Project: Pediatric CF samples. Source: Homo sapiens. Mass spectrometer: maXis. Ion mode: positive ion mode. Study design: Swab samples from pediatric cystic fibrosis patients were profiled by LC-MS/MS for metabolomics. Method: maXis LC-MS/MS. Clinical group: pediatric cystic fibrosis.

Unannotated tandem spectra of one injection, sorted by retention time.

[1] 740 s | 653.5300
337.1035 -- 100; 653.5319 -- 30; 338.1056 -- 19; 339.1071 -- 5; 369.2486 -- 3

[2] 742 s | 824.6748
255.2294 -- 100; 824.6826 -- 29; 256.2285 -- 28; 821.6545 -- 21; 226.9508 -- 20;
822.6713 -- 20; 283.2630 -- 17; 822.9056 -- 16; 411.3456 -- 15; 299.2661 -- 10;
369.2868 -- 10; 802.8817 -- 9; 822.5546 -- 9; 586.4367 -- 9; 328.2394 -- 9;
165.0476 -- 8; 109.0994 -- 8; 244.1867 -- 8; 457.2858 -- 8; 191.1451 -- 8;
284.9062 -- 8; 241.1787 -- 8; 497.3262 -- 8; 189.1691 -- 8; 339.2286 -- 8;
494.3396 -- 8; 151.0943 -- 7; 821.8713 -- 7

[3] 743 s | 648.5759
337.1043 -- 100; 255.2295 -- 39; 338.1052 -- 13; 256.2353 -- 3

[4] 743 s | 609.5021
609.5087 -- 100; 226.9522 -- 19; 337.1030 -- 18; 338.0984 -- 14; 411.3547 -- 13;
607.4809 -- 12; 282.3182 -- 12; 83.0958 -- 11; 283.2606 -- 11; 409.7600 -- 11;
355.0737 -- 10; 266.9944 -- 10; 299.0620 -- 9; 226.2544 -- 9; 221.0797 -- 9;
285.0190 -- 9; 282.2770 -- 8; 365.1311 -- 8; 327.1953 -- 8; 133.1004 -- 8;
277.1876 -- 8; 335.1822 -- 8; 295.1435 -- 7; 95.0716 -- 7; 300.0598 -- 7;
284.2831 -- 7; 177.1035 -- 7; 139.1112 -- 6

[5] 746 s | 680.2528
365.1353 -- 100; 337.1031 -- 36; 366.1395 -- 14; 338.1055 -- 10; 367.1388 -- 4;
283.2661 -- 2

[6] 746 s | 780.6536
255.2298 -- 100; 780.6591 -- 16; 256.2309 -- 11; 283.2628 -- 9; 133.0980 -- 9;
183.2113 -- 8; 777.6013 -- 8; 241.2241 -- 7; 143.1072 -- 7; 158.9581 -- 6;
177.1122 -- 6; 271.2660 -- 6; 125.0969 -- 6; 265.1605 -- 5; 253.2182 -- 5;
437.3090 -- 5; 185.0748 -- 5; 226.9497 -- 4; 327.2020 -- 4; 480.3760 -- 4;
573.4843 -- 4; 203.1100 -- 4; 207.2234 -- 4; 237.1471 -- 4; 215.1436 -- 4;
579.4023 -- 4; 469.2878 -- 4; 176.1548 -- 4

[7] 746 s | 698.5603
698.5530 -- 100; 339.2881 -- 29; 283.2679 -- 29; 695.5184 -- 27; 696.5305 -- 24;
560.5023 -- 21; 401.2239 -- 20; 695.9711 -- 18; 695.5756 -- 16; 337.0936 -- 14;
695.6180 -- 13; 284.2610 -- 12; 318.9103 -- 12; 291.2349 -- 12; 181.1229 -- 12;
693.4163 -- 11; 618.9830 -- 11; 564.3885 -- 11; 97.0661 -- 11; 207.1366 -- 11;
339.1030 -- 11; 234.0180 -- 11; 209.1558 -- 10; 256.2286 -- 10; 256.9162 -- 10;
352.1427 -- 10; 226.9431 -- 10; 433.2460 -- 10

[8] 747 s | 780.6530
255.2313 -- 100; 256.2363 -- 25; 780.6507 -- 13; 776.6014 -- 13; 777.6088 -- 12;
283.2575 -- 9; 778.6091 -- 9; 777.5555 -- 9; 453.2940 -- 7; 465.3693 -- 7;
93.0707 -- 7; 299.2534 -- 6; 151.1091 -- 6; 119.0823 -- 6; 184.0726 -- 5;
337.2198 -- 5; 394.3677 -- 5; 103.0800 -- 5; 191.0887 -- 5; 243.9428 -- 5;
576.4526 -- 5; 317.2137 -- 5; 521.3646 -- 5; 131.0717 -- 5; 207.1335 -- 5;
589.4647 -- 5; 413.3545 -- 5; 285.1998 -- 4

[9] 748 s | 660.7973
175.1335 -- 100; 233.1726 -- 83; 447.2934 -- 74; 505.3314 -- 57; 563.3753 -- 55;
117.0920 -- 53; 311.2894 -- 52; 291.2147 -- 47; 389.2527 -- 41; 621.4130 -- 39;
186.1207 -- 37; 349.2611 -- 35; 157.1228 -- 30; 115.0777 -- 30; 157.1031 -- 28;
215.1401 -- 27; 425.3159 -- 27; 309.2231 -- 27; 133.0870 -- 26; 234.1739 -- 25;
283.2583 -- 23; 195.1454 -- 22; 657.5060 -- 18; 226.9494 -- 18; 619.3943 -- 17;
658.5086 -- 17; 206.1363 -- 17; 101.0966 -- 17

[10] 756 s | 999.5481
337.1036 -- 100; 338.1051 -- 24; 685.4309 -- 12; 686.4372 -- 7; 997.7416 -- 3;
339.1067 -- 2; 117.0908 -- 2

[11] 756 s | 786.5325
124.0873 -- 100; 784.5907 -- 19; 184.0745 -- 16; 151.1107 -- 10; 531.4158 -- 8;
262.2503 -- 7; 125.0668 -- 7; 445.2225 -- 7; 783.5815 -- 7; 783.6597 -- 7;
133.0873 -- 7; 254.2209 -- 7; 671.0385 -- 7; 90.9753 -- 6; 189.1249 -- 6;
413.2551 -- 6; 501.2772 -- 6; 247.9708 -- 6; 380.4073 -- 6; 586.5315 -- 6;
167.1393 -- 6; 653.4526 -- 6; 217.0350 -- 5; 123.0893 -- 5; 303.1996 -- 5;
222.8855 -- 5; 751.5007 -- 5; 770.6930 -- 5

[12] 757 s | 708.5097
365.1333 -- 100; 551.3260 -- 45; 607.3856 -- 45; 663.4581 -- 32; 495.2668 -- 27;
608.3884 -- 27; 366.1358 -- 19; 496.2652 -- 14; 664.4619 -- 12; 552.3313 -- 11;
665.4553 -- 10; 361.2389 -- 8; 367.1362 -- 6; 125.0990 -- 5; 99.0800 -- 4;
439.1983 -- 4; 337.1042 -- 4; 706.6326 -- 3; 609.4131 -- 3; 139.0738 -- 3;
201.1736 -- 3; 401.2265 -- 3; 344.2473 -- 3; 153.0911 -- 3; 205.1592 -- 3;
497.2658 -- 3; 261.1851 -- 3; 563.3871 -- 3

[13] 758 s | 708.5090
551.3281 -- 100; 663.4524 -- 95; 365.1334 -- 93; 607.3898 -- 76; 495.2645 -- 56;
608.3916 -- 35; 496.2712 -- 32; 552.3314 -- 31; 664.4538 -- 27; 366.1391 -- 17;
665.4539 -- 14; 439.2010 -- 12; 297.1668 -- 11; 553.3309 -- 8; 609.3945 -- 7;
209.1174 -- 7; 497.2741 -- 7; 679.4525 -- 6; 200.9530 -- 5; 255.2350 -- 5;
706.5681 -- 5; 167.1102 -- 4; 705.5190 -- 4; 195.0949 -- 4; 496.4339 -- 4;
607.4733 -- 4; 125.1037 -- 4; 361.2284 -- 4

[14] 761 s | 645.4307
255.2316 -- 100; 577.4415 -- 41; 319.1904 -- 10; 256.2308 -- 10; 643.5111 -- 9;
355.2835 -- 8; 578.4332 -- 8; 309.2774 -- 7; 283.2651 -- 5; 158.9603 -- 5;
269.2371 -- 4; 411.3453 -- 4; 242.2162 -- 4; 234.0727 -- 4; 606.4778 -- 4;
377.2649 -- 4; 387.4667 -- 4; 203.1252 -- 4; 361.2892 -- 4; 261.1445 -- 3;
363.2337 -- 3; 383.3126 -- 3; 433.3273 -- 3; 273.2191 -- 3; 89.0583 -- 3;
294.2563 -- 3; 216.9218 -- 3; 525.3427 -- 3

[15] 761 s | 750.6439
283.2618 -- 100; 748.5929 -- 21; 284.2665 -- 18; 269.2484 -- 18; 351.2163 -- 15;
469.2940 -- 12; 333.2084 -- 11; 141.0926 -- 11; 121.0901 -- 10; 231.1333 -- 10;
182.0247 -- 9; 466.3779 -- 9; 133.1023 -- 8; 365.1322 -- 8; 93.0712 -- 8;
526.0033 -- 8; 189.1583 -- 8; 388.3050 -- 8; 235.9711 -- 8; 285.2685 -- 8;
111.0788 -- 7; 149.1340 -- 7; 157.1023 -- 7; 465.3678 -- 7; 321.9112 -- 7;
464.3536 -- 7; 239.9775 -- 7; 447.3077 -- 7

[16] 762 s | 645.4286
255.2305 -- 100; 577.4424 -- 49; 337.1028 -- 13; 309.2704 -- 11; 283.2613 -- 10;
357.2390 -- 10; 256.2320 -- 9; 319.1990 -- 8; 133.1020 -- 8; 578.4387 -- 8;
127.1122 -- 8; 142.8891 -- 8; 387.2386 -- 7; 211.2036 -- 7; 180.1851 -- 6;
175.1342 -- 6; 343.2210 -- 6; 167.1046 -- 6; 307.1866 -- 6; 362.2346 -- 6;
226.9502 -- 6; 317.1565 -- 6; 331.1913 -- 6; 462.3607 -- 6; 117.0887 -- 5;
177.1119 -- 5; 307.1556 -- 5; 337.3040 -- 5

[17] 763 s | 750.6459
283.2609 -- 100; 284.2666 -- 51; 750.6368 -- 27; 747.5756 -- 16; 269.2538 -- 16;
748.6160 -- 12; 219.0638 -- 12; 680.7196 -- 12; 322.1990 -- 11; 141.0931 -- 11;
520.7691 -- 10; 513.9957 -- 10; 577.4444 -- 10; 415.3562 -- 9; 465.3752 -- 9;
213.1724 -- 9; 679.4669 -- 9; 362.9291 -- 9; 185.1129 -- 9; 463.3710 -- 9;
219.0284 -- 9; 244.1430 -- 9; 499.4746 -- 9; 690.5762 -- 9; 301.2666 -- 8;
411.2885 -- 8; 149.0951 -- 8; 233.1680 -- 8

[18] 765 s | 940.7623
283.2622 -- 100; 940.7619 -- 33; 937.7548 -- 16; 938.7411 -- 13; 315.3021 -- 11;
284.2676 -- 11; 216.9194 -- 10; 395.3645 -- 10; 239.2279 -- 9; 123.1168 -- 9;
553.3854 -- 8; 125.0937 -- 8; 85.1021 -- 8; 303.1902 -- 8; 226.9478 -- 8;
515.3409 -- 7; 221.1394 -- 7; 935.7387 -- 7; 316.2876 -- 7; 937.6259 -- 7;
262.2677 -- 7; 489.3098 -- 7; 211.1648 -- 6; 168.0432 -- 6; 554.3638 -- 6;
641.4442 -- 6; 379.2213 -- 6; 457.3143 -- 6

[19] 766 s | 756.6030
756.5958 -- 100; 753.5458 -- 91; 226.9510 -- 54; 262.2549 -- 47; 151.1559 -- 46;
233.1770 -- 42; 365.1349 -- 42; 189.1567 -- 39; 752.6437 -- 39; 687.4725 -- 37;
754.5781 -- 37; 212.1644 -- 36; 216.9254 -- 36; 403.2681 -- 36; 329.2361 -- 35;
341.3042 -- 35; 167.1035 -- 34; 163.1518 -- 34; 235.1712 -- 34; 184.0736 -- 34;
571.2728 -- 33; 145.1043 -- 32; 690.5660 -- 32; 413.3018 -- 32; 313.2232 -- 31;
473.2948 -- 31; 445.2313 -- 30; 135.0797 -- 30

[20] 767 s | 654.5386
337.1019 -- 100; 338.1065 -- 56; 654.5331 -- 27; 339.1036 -- 8; 317.1718 -- 7;
652.5139 -- 6; 651.5095 -- 6; 283.2594 -- 6; 139.0745 -- 4; 167.1056 -- 3;
651.8350 -- 3; 151.0864 -- 3; 266.8245 -- 2; 331.1783 -- 2; 195.1116 -- 2;
651.6820 -- 2; 289.2152 -- 2; 199.1471 -- 2; 463.3639 -- 2; 243.1309 -- 2;
302.3010 -- 2; 339.3223 -- 2; 651.9250 -- 2; 161.0948 -- 2; 195.1345 -- 2;
507.2707 -- 2

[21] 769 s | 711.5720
711.5713 -- 100; 365.1391 -- 38; 366.1393 -- 37; 401.2318 -- 30; 663.4457 -- 17;
607.3848 -- 15; 709.5081 -- 13; 552.3252 -- 13; 687.1352 -- 13; 664.4547 -- 12;
551.3354 -- 12; 577.4637 -- 12; 495.2625 -- 11; 709.5797 -- 10; 686.8029 -- 9;
149.0974 -- 8; 319.1883 -- 7; 608.3961 -- 7; 95.0500 -- 6; 505.3323 -- 6;
226.9495 -- 6; 291.1693 -- 6; 339.2705 -- 6; 459.3152 -- 6; 641.4489 -- 6;
388.2096 -- 6; 439.1964 -- 6; 496.2767 -- 6

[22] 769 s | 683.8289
117.0914 -- 100; 664.4572 -- 85; 157.1217 -- 74; 365.1320 -- 63; 233.1747 -- 63;
175.1306 -- 61; 366.1364 -- 60; 447.2913 -- 58; 607.3895 -- 53; 505.3320 -- 53;
663.4561 -- 52; 679.4591 -- 49; 563.3713 -- 45; 389.2512 -- 44; 291.2195 -- 37;
621.4184 -- 34; 608.3877 -- 32; 337.1061 -- 31; 665.4560 -- 29; 115.0764 -- 28;
309.2293 -- 28; 215.1458 -- 26; 331.2142 -- 25; 351.2253 -- 24; 503.3221 -- 22;
551.3364 -- 22; 234.1807 -- 21; 467.8106 -- 21

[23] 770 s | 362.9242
105.0347 -- 100; 163.0732 -- 31; 106.0367 -- 18; 164.0784 -- 5

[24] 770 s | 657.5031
317.1710 -- 100; 657.5071 -- 67; 654.5352 -- 49; 655.5335 -- 27; 318.1741 -- 13;
175.1322 -- 9; 371.2189 -- 9; 653.5261 -- 9; 201.1576 -- 8; 200.1136 -- 8;
345.2081 -- 7; 89.0936 -- 7; 289.1904 -- 7; 357.3070 -- 6; 333.1926 -- 6;
355.2777 -- 6; 311.2898 -- 6; 281.2511 -- 6; 278.2905 -- 6; 464.1671 -- 6;
501.3837 -- 6; 204.1801 -- 6; 262.1416 -- 6; 347.2062 -- 6; 87.0412 -- 5;
153.0895 -- 5; 387.8101 -- 5; 231.1716 -- 5

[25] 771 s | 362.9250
163.0746 -- 100; 105.0330 -- 31; 243.0953 -- 30; 106.0374 -- 17; 158.9622 -- 14;
90.9767 -- 13; 226.9503 -- 12; 125.0935 -- 8; 361.1921 -- 8; 158.9848 -- 8;
165.0759 -- 7; 252.8793 -- 6; 163.1110 -- 6; 126.0227 -- 6; 278.1423 -- 6;
164.0798 -- 5; 275.0578 -- 5

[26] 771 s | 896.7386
896.7386 -- 100; 283.2611 -- 33; 894.7119 -- 20; 115.0742 -- 19; 467.8034 -- 13;
233.1759 -- 12; 893.7094 -- 12; 159.1360 -- 12; 217.1812 -- 11; 401.2962 -- 10;
259.1883 -- 10; 447.2921 -- 10; 110.1055 -- 10; 414.3827 -- 10; 311.2082 -- 10;
572.4003 -- 9; 597.5323 -- 9; 337.0964 -- 9; 621.4191 -- 8; 409.2609 -- 8;
892.7271 -- 8; 99.0806 -- 8; 244.1682 -- 8; 352.8964 -- 8; 284.2580 -- 8;
334.2386 -- 8; 111.1181 -- 7; 488.9114 -- 7

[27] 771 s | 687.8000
685.4387 -- 100; 505.3272 -- 33; 233.1727 -- 26; 496.3224 -- 23; 447.2898 -- 22;
409.2636 -- 20; 679.4612 -- 20; 563.3873 -- 20; 687.8019 -- 19; 291.2202 -- 15;
117.0911 -- 13; 612.4063 -- 13; 438.2943 -- 12; 186.1263 -- 12; 504.3217 -- 11;
621.4134 -- 11; 503.3209 -- 11; 680.4712 -- 11; 438.7886 -- 10; 255.1534 -- 10;
389.2444 -- 10; 467.8091 -- 9; 273.1817 -- 9; 255.2290 -- 9; 466.2925 -- 9;
206.1366 -- 9; 437.7791 -- 9; 331.2097 -- 8

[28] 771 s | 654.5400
337.1037 -- 100; 338.1072 -- 47; 317.1688 -- 22; 654.5359 -- 20; 339.1139 -- 9;
295.1919 -- 8; 651.5140 -- 6; 213.1103 -- 6; 277.1760 -- 4; 183.0996 -- 4;
296.1961 -- 4; 167.1058 -- 4; 195.1052 -- 4; 151.1128 -- 3; 652.5284 -- 3;
139.0995 -- 2; 368.2356 -- 2; 315.1519 -- 2

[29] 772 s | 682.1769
365.1351 -- 100; 337.1029 -- 40; 366.1371 -- 21; 233.1745 -- 16; 663.4500 -- 14;
117.0909 -- 12; 621.4150 -- 10; 389.2498 -- 10; 679.4600 -- 9; 175.1327 -- 8;
505.3362 -- 8; 338.1044 -- 8; 447.2878 -- 7; 607.3908 -- 7; 367.1375 -- 6;
563.3750 -- 6; 664.4460 -- 6; 186.1222 -- 5; 551.3286 -- 5; 273.1911 -- 5;
291.2228 -- 4; 608.3933 -- 4; 680.4580 -- 3; 331.2072 -- 3; 157.1216 -- 3;
244.1640 -- 3; 496.3269 -- 3; 409.2720 -- 3

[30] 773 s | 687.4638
685.4396 -- 100; 687.4717 -- 55; 467.3055 -- 40; 679.4640 -- 31; 447.2938 -- 30;
563.3746 -- 30; 233.1747 -- 29; 380.2423 -- 28; 175.1310 -- 28; 621.4192 -- 26;
117.0910 -- 26; 389.2481 -- 24; 496.3224 -- 22; 186.1245 -- 21; 685.5007 -- 19;
505.3345 -- 19; 313.1930 -- 18; 438.7959 -- 14; 291.2164 -- 13; 525.8638 -- 13;
487.3127 -- 13; 525.3471 -- 12; 565.3907 -- 12; 409.2616 -- 12; 331.2032 -- 11;
448.2932 -- 11; 622.4261 -- 11; 351.2250 -- 10
